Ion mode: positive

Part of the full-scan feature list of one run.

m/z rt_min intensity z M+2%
490.440 14.40 4.5e1 - -
366.320 14.41 4.8e1 - -
584.476 14.41 4.2e1 - -
480.451 14.41 3.0e1 - -
438.387 14.42 9.2e1 - -
790.594 14.43 4.9e1 - -
462.415 14.43 3.8e1 - -
661.233 14.43 3.3e1 - -
485.383 14.43 3.2e1 - -
452.408 14.43 9.9e1 - -
540.444 14.43 4.8e1 - -
284.912 14.43 4.4e1 - -
151.954 14.44 3.5e1 - -
401.294 14.44 3.1e1 - -
716.545 14.44 3.0e1 - -
156.995 14.45 3.0e1 - -
377.322 14.46 4.3e1 - -
661.224 14.47 3.3e1 - -
672.519 14.47 3.3e1 - -
153.953 14.48 3.2e1 - -
482.413 14.48 1.0e2 1 -
408.364 14.48 6.0e1 - -
443.337 14.48 4.5e1 - -
527.437 14.48 4.3e1 - -
584.474 14.48 4.2e1 - -
394.344 14.48 3.5e1 - -
479.443 14.48 3.2e1 - -
530.470 14.48 3.1e1 - -
450.409 14.49 4.9e1 - -
335.281 14.49 4.5e1 - -
422.371 14.49 3.9e1 - -
401.289 14.49 3.1e1 - -
379.314 14.50 3.9e1 - -
367.193 14.50 3.2e1 - -
451.412 14.51 3.5e1 - -
426.414 14.51 3.2e1 - -
442.430 14.51 3.0e1 - -
421.353 14.52 4.1e1 - -
616.466 14.52 3.4e1 - -
498.397 14.53 6.2e1 - -
424.368 14.54 6.0e1 - -
556.444 14.54 4.4e1 - -
480.449 14.54 4.1e1 - -
377.326 14.54 3.6e1 - -
716.558 14.54 3.3e1 - -
142.987 14.54 3.2e1 - -
660.505 14.54 3.0e1 - -
702.529 14.55 6.6e1 1 -
746.564 14.55 6.2e1 - -
396.335 14.55 4.7e1 - -
552.543 14.55 3.5e1 - -
151.951 14.55 3.2e1 - -
490.434 14.56 4.3e1 - -
149.025 14.56 3.7e1 - -
672.526 14.56 3.7e1 - -
575.415 14.56 3.2e1 - -
512.414 14.57 5.4e1 - -
453.409 14.57 3.9e1 - -
564.551 14.57 3.1e1 - -
423.350 14.58 3.6e1 - -
508.481 14.58 3.4e1 - -
492.453 14.59 5.2e1 1 -
475.410 14.59 5.2e1 - -
518.469 14.59 3.8e1 - -
144.983 14.59 3.7e1 - -
445.329 14.59 3.6e1 - -
462.410 14.59 3.4e1 - -
426.405 14.59 3.3e1 - -
367.186 14.59 3.2e1 - -
483.406 14.59 4.1e1 - -
488.425 14.59 3.7e1 - -
494.807 14.59 3.2e1 - -
142.993 14.60 3.4e1 - -
464.419 14.61 7.0e1 - -
492.444 14.61 5.5e1 - -
584.476 14.61 5.0e1 - -
284.911 14.61 4.0e1 - -
419.353 14.61 3.6e1 - -
453.791 14.61 3.0e1 - -
514.443 14.62 3.2e1 - -
536.518 14.62 3.1e1 - -
454.441 14.63 4.4e1 - -
527.439 14.63 4.2e1 - -
604.585 14.63 3.3e1 - -
616.477 14.63 3.2e1 - -
165.992 14.63 3.0e1 - -
506.471 14.64 5.3e1 - -
790.593 14.64 3.8e1 - -
102.508 14.64 3.6e1 - -
674.475 14.64 3.3e1 - -
702.539 14.65 6.5e1 - -
443.337 14.65 4.5e1 - -
479.436 14.65 4.1e1 - -
424.374 14.65 5.9e1 - -
542.439 14.65 4.6e1 - -
485.388 14.65 3.3e1 - -
102.128 14.66 4.4e1 - -
401.285 14.66 3.6e1 - -
572.448 14.67 5.6e1 - -
518.466 14.67 4.9e1 - -
